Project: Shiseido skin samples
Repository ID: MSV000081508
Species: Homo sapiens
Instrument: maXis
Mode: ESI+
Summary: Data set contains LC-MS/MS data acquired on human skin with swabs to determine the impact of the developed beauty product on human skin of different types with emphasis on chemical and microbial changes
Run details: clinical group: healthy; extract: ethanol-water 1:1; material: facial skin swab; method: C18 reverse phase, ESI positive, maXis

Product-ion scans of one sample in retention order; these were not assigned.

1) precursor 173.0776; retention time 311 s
173.080 : 100
167.980 : 22
109.103 : 21

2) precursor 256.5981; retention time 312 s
135.080 : 100
236.082 : 89
169.054 : 78
254.102 : 73
227.085 : 47
237.209 : 43
245.091 : 42
246.206 : 39
212.124 : 38
150.034 : 34

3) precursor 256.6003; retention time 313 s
221.122 : 100
239.152 : 46
230.133 : 45
212.115 : 36
211.899 : 36
245.183 : 32
203.109 : 29
139.035 : 26
134.995 : 26
133.090 : 25

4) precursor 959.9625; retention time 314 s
959.970 : 100
882.012 : 16
957.982 : 15
274.937 : 14
511.351 : 14
456.059 : 13
871.369 : 13
781.034 : 11
711.761 : 10
747.655 : 10

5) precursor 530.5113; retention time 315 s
177.112 : 100
498.494 : 78
519.010 : 72
519.501 : 67
117.093 : 64
145.122 : 49
519.580 : 44
254.905 : 44
522.764 : 42
322.911 : 41

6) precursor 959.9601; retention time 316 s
959.963 : 100
958.082 : 15
957.955 : 15
825.634 : 14
479.271 : 14
361.943 : 13
457.803 : 12
716.450 : 11
743.192 : 11
394.307 : 11

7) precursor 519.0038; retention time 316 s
507.502 : 100
499.242 : 72
397.169 : 50
498.488 : 35
204.770 : 33
474.820 : 31
500.241 : 30
232.924 : 25
451.485 : 24
442.481 : 24

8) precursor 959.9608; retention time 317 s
318.877 : 100
922.031 : 93
922.098 : 90
159.113 : 89
677.686 : 82
898.544 : 82
842.943 : 76
727.158 : 74
865.988 : 73
920.836 : 72

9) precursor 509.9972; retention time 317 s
498.494 : 100
147.102 : 70
117.088 : 44
507.503 : 43
507.996 : 38
498.660 : 32
227.935 : 31
426.157 : 29
145.122 : 29
434.833 : 27

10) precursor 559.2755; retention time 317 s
499.247 : 100
500.250 : 73
265.095 : 46
417.240 : 46
175.127 : 42
528.970 : 41
396.861 : 41
330.167 : 40
191.127 : 39
436.827 : 38

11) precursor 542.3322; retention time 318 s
542.335 : 100
507.496 : 43
499.233 : 28
117.093 : 22
509.992 : 20
480.477 : 19
507.994 : 18
498.511 : 17
539.840 : 17
397.171 : 16

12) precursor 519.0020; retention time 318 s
507.500 : 100
117.090 : 33
498.491 : 31
175.129 : 30
517.307 : 28
103.075 : 22
395.481 : 22
191.124 : 20
101.062 : 19
205.148 : 19

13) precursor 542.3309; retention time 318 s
542.334 : 100
103.076 : 31
539.330 : 13
211.124 : 10
501.004 : 10
285.169 : 10
367.188 : 9
300.910 : 9
377.028 : 9
298.848 : 9

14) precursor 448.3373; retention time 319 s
448.343 : 100
289.200 : 35
95.087 : 30
391.849 : 27
413.070 : 27
184.131 : 25
270.871 : 23
399.864 : 23
326.977 : 22
392.856 : 22

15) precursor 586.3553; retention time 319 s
586.362 : 100
103.072 : 52
89.062 : 45
133.085 : 43
187.114 : 38
158.093 : 36
237.013 : 31
125.101 : 30
213.109 : 29
231.976 : 28

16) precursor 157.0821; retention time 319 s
157.083 : 100
133.956 : 16
116.930 : 9
152.965 : 4

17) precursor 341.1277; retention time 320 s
341.130 : 100
190.952 : 62
208.966 : 19
172.942 : 17
323.116 : 10
210.885 : 9
259.151 : 7
305.118 : 7
174.979 : 6
324.117 : 6

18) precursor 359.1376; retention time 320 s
341.130 : 100
359.141 : 86
190.952 : 16
323.119 : 12
172.943 : 8
342.132 : 8
208.963 : 8
136.919 : 7
154.932 : 7
305.108 : 7

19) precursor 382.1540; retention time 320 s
341.128 : 100
377.146 : 71
359.130 : 29
190.954 : 23
172.939 : 20
364.141 : 18
130.050 : 15
109.100 : 15
382.149 : 13
342.127 : 13

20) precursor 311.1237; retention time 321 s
311.125 : 100
142.937 : 19
223.102 : 5
193.102 : 3
85.067 : 3
307.940 : 3
268.264 : 2
309.204 : 2
190.903 : 1

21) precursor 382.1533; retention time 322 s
341.133 : 100
359.136 : 95
382.159 : 63
190.953 : 59
377.156 : 55
364.150 : 44
323.112 : 25
308.871 : 19
172.942 : 18
262.880 : 15

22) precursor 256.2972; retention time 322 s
256.298 : 100
239.148 : 19
111.120 : 12
219.172 : 11
213.201 : 10
133.067 : 9
137.137 : 9
172.098 : 8
201.123 : 6

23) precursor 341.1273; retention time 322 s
341.131 : 100
190.951 : 28
172.943 : 15
323.121 : 14
136.921 : 8
324.120 : 7
208.963 : 6
305.108 : 6
339.281 : 6
210.958 : 3

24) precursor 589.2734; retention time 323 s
190.949 : 100
341.137 : 88
289.154 : 57
208.962 : 53
587.256 : 53
457.106 : 49
254.930 : 45
250.122 : 44
361.139 : 41
541.035 : 40

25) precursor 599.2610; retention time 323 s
599.265 : 100
311.130 : 96
199.168 : 28
312.133 : 26
332.674 : 25
291.905 : 25
210.105 : 20
294.883 : 20
278.183 : 19
329.140 : 18

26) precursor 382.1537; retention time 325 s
341.129 : 100
359.142 : 51
382.155 : 44
377.155 : 39
364.148 : 38
190.950 : 35
305.113 : 22
323.121 : 17
208.963 : 15
365.161 : 15

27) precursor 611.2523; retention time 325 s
611.255 : 100
593.254 : 52
461.086 : 38
292.893 : 35
292.941 : 31
445.069 : 27
590.658 : 25
441.937 : 21
467.092 : 20
169.192 : 20

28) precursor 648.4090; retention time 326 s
103.074 : 100
147.097 : 41
205.142 : 41
550.334 : 34
89.061 : 29
390.044 : 28
286.714 : 26
646.370 : 26
414.802 : 26
290.900 : 25

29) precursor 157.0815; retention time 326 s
157.082 : 100
133.972 : 12
88.941 : 11

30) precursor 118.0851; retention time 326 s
118.088 : 100
116.003 : 14
